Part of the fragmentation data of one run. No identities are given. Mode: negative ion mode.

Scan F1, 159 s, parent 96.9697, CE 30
peak(78.959, 100)  peak(94.886, 32)  peak(96.970, 63)

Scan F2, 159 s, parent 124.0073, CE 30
peak(79.958, 35)  peak(124.007, 100)

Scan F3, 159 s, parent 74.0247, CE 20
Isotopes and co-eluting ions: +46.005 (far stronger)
peak(70.916, 4)  peak(74.025, 100)

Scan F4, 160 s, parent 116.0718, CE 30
peak(99.926, 20)  peak(116.072, 100)

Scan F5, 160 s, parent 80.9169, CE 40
peak(80.917, 100)  peak(81.005, 1)

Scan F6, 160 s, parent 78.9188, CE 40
peak(78.919, 100)  peak(78.959, 1)  peak(79.018, 8)

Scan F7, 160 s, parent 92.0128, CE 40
peak(65.015, 100)  peak(66.010, 64)

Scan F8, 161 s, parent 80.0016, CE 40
peak(50.160, 3)  peak(80.002, 100)

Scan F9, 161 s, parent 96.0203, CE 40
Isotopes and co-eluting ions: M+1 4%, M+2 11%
peak(56.424, 2)  peak(60.797, 2)  peak(64.925, 2)  peak(93.449, 2)  peak(96.020, 100)

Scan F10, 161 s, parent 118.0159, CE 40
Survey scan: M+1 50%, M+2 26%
peak(55.000, 4)  peak(66.010, 5)  peak(74.025, 4)  peak(90.010, 32)  peak(100.926, 15)  peak(118.016, 100)

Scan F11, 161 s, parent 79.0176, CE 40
peak(50.030, 9)  peak(51.986, 7)  peak(66.724, 8)  peak(73.027, 8)  peak(79.018, 100)

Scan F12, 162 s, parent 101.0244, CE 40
peak(73.030, 86)  peak(101.025, 100)

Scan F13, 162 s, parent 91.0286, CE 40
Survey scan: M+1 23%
peak(76.921, 5)  peak(91.029, 100)

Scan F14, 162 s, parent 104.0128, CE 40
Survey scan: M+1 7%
peak(52.122, 5)  peak(54.409, 5)  peak(58.795, 5)  peak(104.013, 100)

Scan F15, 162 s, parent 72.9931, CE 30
peak(72.915, 3)  peak(72.993, 12)  peak(73.030, 100)

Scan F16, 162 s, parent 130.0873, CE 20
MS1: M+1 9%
peak(88.041, 1)  peak(130.087, 100)

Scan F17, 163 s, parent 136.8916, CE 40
peak(62.958, 2)  peak(66.010, 2)  peak(93.035, 2)  peak(93.046, 3)  peak(99.926, 4)  peak(136.892, 100)

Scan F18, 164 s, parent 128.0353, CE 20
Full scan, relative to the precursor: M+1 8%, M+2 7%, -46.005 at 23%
peak(127.875, 3)  peak(127.990, 2)  peak(128.035, 100)  peak(128.072, 3)

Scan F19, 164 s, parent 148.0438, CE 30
peak(61.988, 80)  peak(62.985, 100)  peak(91.405, 64)

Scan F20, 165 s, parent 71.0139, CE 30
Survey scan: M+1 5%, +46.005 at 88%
peak(61.022, 7)  peak(71.014, 100)

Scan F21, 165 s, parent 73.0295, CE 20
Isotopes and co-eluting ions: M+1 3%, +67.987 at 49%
peak(61.464, 100)

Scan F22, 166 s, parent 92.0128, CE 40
peak(65.015, 70)  peak(66.010, 100)

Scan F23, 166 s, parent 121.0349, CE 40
peak(61.989, 43)  peak(65.015, 15)  peak(66.092, 12)  peak(93.021, 29)  peak(94.024, 37)  peak(121.036, 100)

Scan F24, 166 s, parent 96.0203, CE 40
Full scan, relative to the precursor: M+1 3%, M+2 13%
peak(66.284, 3)  peak(96.020, 100)

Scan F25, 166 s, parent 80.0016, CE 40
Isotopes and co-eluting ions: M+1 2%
peak(61.186, 3)  peak(63.352, 3)  peak(80.002, 100)

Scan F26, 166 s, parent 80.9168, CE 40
peak(62.545, 5)  peak(80.917, 100)

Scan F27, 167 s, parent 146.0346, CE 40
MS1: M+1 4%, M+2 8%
peak(61.988, 85)  peak(66.010, 100)  peak(92.013, 15)  peak(118.016, 21)  peak(119.024, 18)  peak(146.036, 80)

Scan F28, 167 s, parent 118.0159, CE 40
peak(59.078, 3)  peak(66.010, 9)  peak(74.025, 9)  peak(90.010, 32)  peak(100.926, 27)  peak(118.016, 100)

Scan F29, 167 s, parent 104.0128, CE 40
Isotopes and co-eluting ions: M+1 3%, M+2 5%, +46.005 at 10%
peak(53.848, 44)  peak(97.110, 33)  peak(104.013, 100)

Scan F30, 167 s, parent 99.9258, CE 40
peak(99.926, 100)  peak(99.996, 6)

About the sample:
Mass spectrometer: Thermo Orbitrap Exploris 120
Run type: pooled QC
Sample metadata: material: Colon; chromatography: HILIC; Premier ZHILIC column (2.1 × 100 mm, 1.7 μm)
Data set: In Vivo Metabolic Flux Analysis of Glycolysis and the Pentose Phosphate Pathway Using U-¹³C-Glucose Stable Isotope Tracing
